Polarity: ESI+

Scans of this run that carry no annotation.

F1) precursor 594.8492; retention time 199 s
>70%: 81.0328, 89.0601, 177.1102, 586.3315. 30-70%: 129.0896, 133.0857, 146.9917, 171.0701, 179.1141, 183.0293, 189.0427, 276.8835, 281.1682, 283.1197, 283.9699, 307.1273, 319.0878, 337.1900, 340.0344, 340.1193, 359.1644, 383.1393, 402.9184, 419.9786, 432.2155, 433.0833, 435.2325, 465.5340, 470.0914, 480.3041, 527.6735, 537.2843, 580.1481, 582.7551, 584.1898, 593.3240.

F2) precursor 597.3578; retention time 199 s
>70%: 594.3207. 30-70%: 89.0553, 133.0847, 170.1037, 177.1090, 184.0747, 221.1377, 595.3299. 10-30%: 83.0484, 107.0736, 124.0784, 127.0501, 134.0881, 161.0926, 189.1164, 227.0307, 227.1449, 237.0107, 247.0918, 255.0306, 289.1686, 291.1580, 302.1865, 303.0533, 327.2156, 356.1846, 390.2414, 405.1691, 423.0771, 555.3262, 561.5628, 575.3395, 575.8226, 586.8307, 593.2410, 594.8227.

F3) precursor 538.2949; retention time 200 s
>70%: 538.3007. 10-30%: 535.7930. <10%: 87.0436, 89.0645, 133.0847, 144.0745, 212.1618, 227.1256, 232.1280, 256.0938, 257.1220, 259.0867, 270.0441, 287.1134, 305.1126, 306.9873, 324.9358, 332.0673, 337.1061, 344.0965, 348.0324, 349.9786, 352.1701, 354.9542, 362.1165, 369.7957, 417.1034, 421.2712, 443.2132, 460.2369, 469.2602, 471.0728, 480.2626, 485.1290, 535.2793, 536.2906.

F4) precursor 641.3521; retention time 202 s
>70%: 641.3556. 10-30%: 638.3515. <10%: 121.0306, 165.0821, 182.0539, 184.0773, 219.0162, 221.1380, 246.1482, 258.1400, 291.1530, 299.0389, 316.9229, 358.1102, 363.0763, 363.2011, 368.8712, 378.1592, 385.0784, 385.2260, 406.2079, 426.1818, 464.7876, 499.1420, 526.3044, 529.1822, 553.2720, 586.3354, 587.7009, 613.3380, 617.1225, 627.3187, 630.3849, 630.8499, 638.8643, 639.3470.

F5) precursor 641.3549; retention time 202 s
>70%: 641.3519. <10%: 89.0581, 135.0907, 145.0794, 174.0736, 187.1092, 205.0903, 225.1128, 271.1494, 271.9373, 331.0307, 337.0442, 341.1860, 376.0107, 410.1864, 452.1087, 455.0698, 466.2023, 478.5721, 491.1331, 541.4994, 543.7098, 544.0829, 563.6865, 578.0890, 588.0810, 596.2104, 597.5492, 599.8489, 630.3737, 630.8683, 632.8353, 638.3463, 638.8572, 639.2828, 639.3340.

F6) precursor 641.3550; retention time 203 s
>70%: 641.3571. 10-30%: 177.1135, 630.3726, 638.3392, 638.8448. <10%: 89.0677, 101.0661, 121.0277, 123.9968, 133.0891, 148.0924, 169.0488, 226.1034, 239.1579, 251.0214, 259.0643, 280.1783, 287.6842, 291.0219, 316.0099, 333.6702, 371.2284, 375.0710, 381.1676, 386.0384, 423.9154, 451.1282, 455.0661, 478.1410, 520.6683, 533.5796, 554.2043, 622.3528, 630.8715, 638.0335, 639.3683.

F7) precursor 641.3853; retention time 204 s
>70%: 133.0831, 177.1112. 30-70%: 89.0615, 134.0927, 145.0848, 215.1279, 221.1392, 283.1732, 324.1964, 638.8641. 10-30%: 87.0452, 131.0712, 137.0608, 139.0773, 157.0138, 210.0937, 224.0044, 236.1458, 248.9169, 265.1656, 346.7069, 372.9886, 385.9742, 399.1159, 425.8748, 472.1331, 487.1373, 503.1491, 519.1080, 527.2493, 630.3536, 630.8640, 631.3737, 638.2689, 638.3214, 638.8171.

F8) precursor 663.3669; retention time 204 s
>70%: 663.3712. <10%: 133.0806, 140.0777, 167.0797, 177.1206, 181.0518, 209.1054, 219.1096, 235.1155, 267.0625, 284.0508, 295.0898, 308.0935, 317.0915, 376.0375, 389.0122, 394.8563, 446.0891, 481.2433, 525.2704, 547.7549, 556.6210, 582.6586, 592.1307, 596.1243, 615.1417, 652.3813, 652.8707, 653.8979, 657.3689, 660.3094, 660.3563, 660.9036, 660.9858, 661.3661, 661.3961.

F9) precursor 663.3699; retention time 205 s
>70%: 663.3663. 10-30%: 660.3581, 660.8889. <10%: 87.0456, 89.0616, 121.0632, 139.0849, 183.0633, 225.1263, 239.1470, 271.1081, 285.0123, 301.1288, 309.1268, 335.1859, 372.2183, 406.2045, 412.2426, 447.1548, 459.2922, 461.1038, 470.5170, 478.0755, 479.2309, 498.1618, 499.1406, 500.2186, 523.6218, 560.1504, 561.0012, 569.6111, 652.3838, 657.3945, 660.2728, 661.3533, 661.3871.

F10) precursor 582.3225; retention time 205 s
>70%: 582.3210. 10-30%: 184.0725, 192.0303. <10%: 86.1016, 89.0622, 123.0808, 175.9457, 177.1088, 201.0326, 209.0656, 254.1450, 260.0250, 271.1574, 347.1304, 355.0356, 365.1837, 383.2094, 395.0368, 396.8767, 397.0319, 411.1131, 412.1496, 415.4182, 437.2261, 439.2054, 457.1351, 457.1938, 462.2246, 465.0797, 495.1409, 505.0194, 521.1974, 532.1141, 579.3123, 579.8161, 579.8449.

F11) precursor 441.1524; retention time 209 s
>70%: 441.1542. 10-30%: 439.2590. <10%: 80.9507, 89.0585, 157.1794, 159.1138, 177.1176, 180.1584, 182.9997, 183.0777, 192.0806, 203.0858, 211.1298, 215.0393, 229.1142, 237.1137, 241.0316, 265.0966, 279.0248, 293.1738, 303.1001, 317.1034, 322.1254, 349.1069, 357.1221, 357.2144, 359.2405, 361.1113, 365.0844, 379.1284, 390.0595, 392.9785, 405.2560, 415.2279, 423.0726, 438.2366.

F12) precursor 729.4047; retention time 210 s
>70%: 729.4068. 10-30%: 726.9244. <10%: 133.0897, 137.0580, 156.0087, 167.0647, 175.0748, 257.1992, 285.1652, 292.1368, 296.0821, 309.1690, 336.8152, 343.2595, 357.9900, 358.1574, 367.1465, 385.2481, 389.9506, 437.2279, 443.0517, 462.0226, 567.6480, 580.3525, 581.3428, 591.3513, 604.9279, 622.0283, 625.3522, 629.1724, 663.3305, 669.1939, 671.1977, 681.2129, 726.3843, 727.8923.

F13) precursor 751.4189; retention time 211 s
>70%: 751.4158. 10-30%: 514.0588, 701.1405, 734.6990, 748.4170, 748.9031. <10%: 165.0456, 166.0928, 221.0708, 243.0808, 252.0953, 298.9545, 337.1407, 339.1357, 344.9909, 346.0767, 348.1865, 350.0363, 367.2322, 458.1436, 461.1732, 484.6534, 525.2854, 529.7006, 545.0307, 566.0988, 576.9896, 606.1399, 609.5944, 622.0156, 668.3352, 719.3086, 729.9142, 748.9448, 749.4484, 749.8571.

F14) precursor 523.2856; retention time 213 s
>70%: 523.2859. 30-70%: 521.2755, 521.6179. 10-30%: 137.0597, 177.1094, 424.6624. <10%: 89.0584, 125.0948, 144.0757, 153.0469, 157.0915, 177.1590, 183.0853, 184.0292, 190.0383, 219.0531, 227.1075, 233.0729, 239.2606, 248.1207, 263.0406, 269.1301, 286.9848, 320.0049, 360.1909, 384.1943, 405.6635, 409.2274, 435.5286, 436.1528, 439.6911, 453.1516, 461.0522, 461.1623, 486.2032, 520.3210.

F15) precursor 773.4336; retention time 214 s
>70%: 773.4313. 10-30%: 238.8959, 341.0758, 424.0433, 473.0506, 770.9308, 771.4321. <10%: 140.0695, 141.0850, 172.0499, 175.0766, 189.1146, 235.0437, 253.0334, 255.0285, 290.0304, 336.2653, 349.0687, 361.0836, 384.8267, 423.9968, 456.7719, 465.1075, 470.0297, 485.0183, 486.3059, 544.9155, 549.0359, 585.0439, 591.0563, 594.9588, 616.5314, 630.3295, 699.2275, 704.5849, 749.4019.

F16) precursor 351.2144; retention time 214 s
>70%: 351.2165. <10%: 138.9915, 145.9601, 155.0714, 155.1068, 179.0000, 190.0385, 196.9673, 204.9674, 211.9250, 212.9153, 241.1432, 254.1056, 280.0714, 293.2099, 304.1825, 311.0617, 320.9513, 324.1262, 327.9163, 330.2537, 333.2099, 345.1007, 348.0017, 349.1222, 349.1991.

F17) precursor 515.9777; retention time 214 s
>70%: 89.0606, 133.0854. 30-70%: 177.1106, 221.1383. 10-30%: 124.0815, 175.0992, 207.0520, 302.6689, 368.2206, 415.2571, 423.1576, 429.0789. <10%: 82.0173, 117.0906, 122.0620, 156.1009, 161.0648, 161.0985, 189.1125, 210.1141, 231.1326, 247.0599, 249.1186, 253.0754, 263.0670, 303.1215, 341.2280, 348.0724, 350.0534, 405.1980, 425.1479, 454.5498, 457.0559, 459.2797, 509.5748, 514.1534.

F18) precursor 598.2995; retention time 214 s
>70%: 184.0742. 30-70%: 598.2972. 10-30%: 185.0524, 290.9991. <10%: 137.0554, 155.0993, 163.0979, 185.0764, 195.1104, 197.0837, 214.9775, 251.1450, 253.0418, 259.0786, 277.1517, 309.1722, 325.0390, 334.1616, 357.1355, 358.1878, 365.1515, 369.7295, 404.9621, 407.4312, 409.2202, 409.2441, 428.1753, 444.0829, 468.9810, 480.9657, 500.6679, 537.3079, 539.2803, 543.2727, 546.8988, 595.3371.

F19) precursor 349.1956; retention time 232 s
>70%: 349.1974. 10-30%: 159.0079, 183.0589, 329.1750, 347.1824. <10%: 98.9753, 147.0428, 199.1719, 237.0498, 239.0927, 248.2028, 289.0897, 304.1011, 312.9665, 332.2279, 347.1425.

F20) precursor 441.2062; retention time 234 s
>70%: 441.2112. 10-30%: 416.1432, 439.1824, 439.2301. <10%: 99.0471, 125.0973, 133.0873, 137.0470, 151.0770, 176.1206, 181.0977, 189.9715, 197.0094, 197.0522, 207.0801, 211.0953, 219.0292, 226.9502, 237.9710, 253.0199, 275.0859, 284.9938, 327.9613, 335.1522, 343.0387, 347.1830, 349.0399, 351.0797, 353.0449, 369.1877, 377.1149, 399.7845, 411.0226, 413.9631, 425.2195, 438.2867.

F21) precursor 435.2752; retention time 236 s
>70%: 223.1366, 419.1725, 433.2135, 433.2574. 30-70%: 124.0476, 165.0665, 171.0432, 182.0207, 209.0900, 249.1410, 251.1253, 285.2376, 287.0810, 292.9864, 293.1150, 311.0591, 333.2001, 357.4409, 365.0664, 376.1092. 10-30%: 152.9608, 158.9742, 245.1372, 319.1537, 357.1633, 377.1956, 388.1617, 399.2594, 419.2098.

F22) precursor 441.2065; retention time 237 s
>70%: 441.2054. 10-30%: 167.1116, 274.0380. <10%: 163.0414, 167.0668, 173.0171, 183.1020, 194.1187, 204.1330, 223.0981, 224.1090, 255.0614, 256.1727, 259.0694, 267.1766, 269.0246, 275.1238, 297.0293, 306.0497, 313.0652, 319.0948, 367.0131, 377.1283, 395.1885, 410.1363, 438.2819.

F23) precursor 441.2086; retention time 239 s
>70%: 441.2100. 10-30%: 383.2036, 392.4685. <10%: 101.0589, 103.0388, 180.9172, 217.0246, 235.0165, 237.0029, 245.1411, 247.0496, 257.1094, 259.9644, 263.0757, 266.2077, 269.1043, 271.0848, 279.0038, 308.0533, 314.9403, 339.1655, 359.0595, 368.1626, 370.0070, 379.1127, 381.0585, 385.2080, 396.1902, 413.1658, 420.1630, 438.2584, 439.1767.

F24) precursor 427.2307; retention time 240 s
>70%: 427.2330. 10-30%: 229.0772, 381.6620, 425.2314. <10%: 94.0300, 125.0618, 126.0976, 139.1109, 144.0528, 193.0974, 199.0624, 209.1143, 210.8837, 211.0953, 224.0324, 237.0504, 249.1685, 251.0809, 267.0858, 269.1373, 273.1956, 292.0395, 296.9646, 296.9992, 318.9705, 319.0383, 341.0896, 342.9525, 358.9676, 359.0508, 369.1891, 374.6870, 383.9254, 385.1472, 407.0449, 407.2430.

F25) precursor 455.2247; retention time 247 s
>70%: 455.2274. 10-30%: 267.1184. <10%: 119.0097, 123.0787, 128.9825, 161.0940, 183.0972, 189.1150, 195.1016, 196.9831, 211.0944, 223.0920, 233.0692, 246.0180, 248.1487, 251.1055, 287.0294, 293.2466, 324.6608, 327.1242, 327.3308, 340.0151, 343.9684, 360.1479, 373.4304, 382.2036, 391.1893, 400.9265, 405.1365, 429.1263, 435.2502, 443.0624, 452.2304, 453.0889, 453.2116, 453.2859.

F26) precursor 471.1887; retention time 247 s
>70%: 471.1937. 10-30%: 181.1226, 203.0024, 206.9775, 242.0614, 245.0714, 283.0812, 297.1065, 319.1239, 408.0288, 415.2362. <10%: 98.9796, 147.1140, 167.1055, 189.0442, 207.1005, 209.0458, 209.1564, 221.0503, 225.1166, 227.0334, 227.1197, 241.0723, 263.1702, 281.0950, 284.0534, 299.1440, 301.0828, 309.1118, 359.1360, 368.8829, 369.0735, 381.6665, 387.1515, 413.0457, 469.1858.

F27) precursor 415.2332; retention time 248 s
>70%: 415.2362. 10-30%: 97.1034, 189.1098. <10%: 80.0460, 83.0852, 165.0226, 171.1002, 185.1258, 191.1418, 193.0825, 193.1349, 197.1125, 199.1346, 209.0656, 226.1015, 227.1297, 228.1312, 233.1218, 246.1582, 255.1154, 293.1542, 307.1265, 338.0168, 343.0728, 351.0646, 352.0787, 359.2437, 371.9364, 375.1353, 380.2555, 390.0388, 397.2255, 397.2745, 405.2187, 413.3452, 413.4928.

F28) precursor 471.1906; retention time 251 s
>70%: 471.1884. 30-70%: 263.0820. 10-30%: 119.0829, 125.0930, 227.0583, 245.0684, 301.0954, 319.1126, 427.1855. <10%: 111.0805, 163.0282, 210.9418, 212.0211, 225.0136, 236.0947, 242.0347, 245.1375, 246.0734, 247.0819, 258.0488, 259.0927, 285.1023, 308.7870, 309.2394, 313.1589, 313.2152, 352.0202, 359.1019, 361.1388, 397.0787, 403.1131, 409.9725, 410.2348, 413.1870, 453.1841, 465.9985.

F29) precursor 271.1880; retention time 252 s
>70%: 271.1880. <10%: 83.0875, 85.0273, 153.0225, 178.0981, 178.9375, 183.0667, 185.0825, 189.0829, 206.1138, 223.0112, 237.1013, 244.0412, 249.0931, 250.0306, 251.0411, 260.1206.

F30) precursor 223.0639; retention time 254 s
>70%: 223.0604. 30-70%: 209.0175. 10-30%: 84.9699, 95.0872, 107.0837, 117.0680, 156.0898, 190.9939, 207.0407, 218.0019.

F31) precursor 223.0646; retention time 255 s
>70%: 223.0635. 10-30%: 116.0371, 159.1152, 161.1332, 162.0777, 170.9654, 171.0691, 172.0625, 177.0175, 178.9653, 196.9969, 199.0015, 201.0826, 209.0000, 210.1433, 216.9740. <10%: 208.0234.

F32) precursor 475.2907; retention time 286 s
>70%: 475.2870. 10-30%: 231.9926, 331.1740, 473.1956. <10%: 125.0931, 130.0932, 133.0556, 135.0830, 210.8883, 221.0109, 226.0712, 238.8096, 246.1175, 246.9599, 258.9142, 263.0165, 287.0570, 293.1806, 307.2269, 310.9940, 325.0990, 337.7140, 354.0235, 368.6575, 371.1920, 374.0537, 391.9037, 394.0548, 416.2580, 421.1670, 455.0468, 457.5241, 473.2974.

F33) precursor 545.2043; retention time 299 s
>70%: 545.2076. 10-30%: 145.1011, 238.1181, 245.9322, 260.8799, 308.0912, 309.0920, 434.4649, 543.1819. <10%: 95.0872, 101.0494, 122.0622, 129.0519, 155.0536, 189.0735, 229.1527, 231.0955, 293.1365, 299.1999, 301.1075, 310.0889, 325.2702, 326.1253, 362.2218, 429.6869, 436.3650, 461.3181, 465.0917, 475.9894, 495.1344, 507.2663, 542.6003, 542.8229, 543.2904, 543.3207, 543.3519.

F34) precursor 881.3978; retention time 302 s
>70%: 467.1940. 30-70%: 437.1957, 438.1918, 468.1908. 10-30%: 185.1217, 287.1410, 303.0471, 383.0245, 439.1980, 550.9954, 582.5537, 743.9925. <10%: 170.0252, 222.9316, 263.0859, 281.1404, 282.0482, 333.2150, 398.1238, 407.1870, 455.9745, 467.2713, 469.2118, 530.1467, 535.2397, 573.1949, 575.2766, 600.0596, 669.8088, 681.1337, 737.2438, 799.1353, 817.0191, 832.8694, 835.0573, 845.0249.

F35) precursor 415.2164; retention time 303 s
>70%: 119.0866. 10-30%: 120.0915, 135.0805. <10%: 107.0834, 125.0956, 133.0606, 157.0516, 181.0668, 181.0874, 195.0131, 196.9868, 201.1451, 211.0630, 217.1196, 230.9384, 253.1159, 257.0709, 259.0678, 277.2172, 279.9392, 288.1117, 293.1766, 296.1627, 300.8376, 301.1793, 302.1443, 305.1611, 320.2162, 325.0116, 349.0386, 357.1474, 363.0675, 376.1249, 392.0281.

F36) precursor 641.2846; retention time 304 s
>70%: 641.2905. 30-70%: 227.0632, 227.1312, 453.1796. 10-30%: 125.0603, 125.0980, 171.1151, 189.1193, 245.0363, 245.0726, 256.0104, 263.0812, 281.1118, 299.1561, 301.0967, 347.0362, 359.2527, 393.1862, 424.1771, 437.1969, 471.1966, 475.0866, 521.4882. <10%: 123.1177, 131.0489, 188.0000, 191.0984, 269.1137, 293.8072, 453.2242, 454.1799, 460.3304, 516.0339, 553.1155, 636.0524, 638.3993.

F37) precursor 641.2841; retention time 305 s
>70%: 641.2839. 30-70%: 227.1266, 453.1830. 10-30%: 205.0359, 225.0746, 227.0597, 241.0404, 254.0263, 263.0888, 283.0807, 430.9403, 454.1807, 471.1942, 477.1360, 529.6757, 602.0207, 625.3134, 638.0094, 639.3304, 639.3715. <10%: 159.0222, 189.0908, 189.1131, 217.0629, 225.0484, 329.9794, 333.1998, 357.1569, 413.1980, 465.2774, 466.3007, 507.0923, 526.7470, 552.5937, 581.0585, 603.3708.

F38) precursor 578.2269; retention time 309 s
>70%: 238.1226. 10-30%: 146.0585, 174.0561, 239.1269, 256.1340, 323.1018. <10%: 117.0682, 175.0510, 213.1568, 238.0831, 262.9643, 267.1574, 282.1151, 284.1006, 285.1252, 295.1039, 310.8642, 324.1023, 373.0158, 383.1037, 386.2256, 399.2599, 400.3185, 412.8808, 443.0280, 444.7490, 450.9977, 469.0058, 483.7126, 495.1972, 509.0222, 510.0606, 557.3297, 558.1611, 576.2855, 576.6799.

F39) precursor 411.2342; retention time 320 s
>70%: 411.2375. 10-30%: 388.9423. <10%: 83.0867, 97.0252, 119.0854, 133.0576, 181.0025, 191.0723, 205.1343, 221.1033, 253.0629, 287.1315, 306.0471, 324.9652, 335.0934, 339.2178, 341.0220, 363.1391, 366.1805, 369.0252, 373.0578, 376.0752, 376.1631, 380.6744, 385.2366, 393.1152, 395.0253, 404.2454, 409.0807, 409.2870, 409.6844.

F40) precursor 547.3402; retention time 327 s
>70%: 547.3452. 10-30%: 183.1700, 241.1087, 462.1787, 545.3001, 545.3463. <10%: 161.0973, 173.1342, 198.1162, 204.9716, 233.1317, 238.1610, 256.1316, 265.1280, 312.1400, 313.6648, 323.1143, 325.2768, 349.1711, 365.2837, 393.4845, 398.0887, 427.0002, 443.0811, 449.1935, 449.3275, 468.2152, 470.4420, 470.9885, 490.0582, 495.0136, 504.0432, 509.3258, 513.0527, 529.5662, 539.5233.
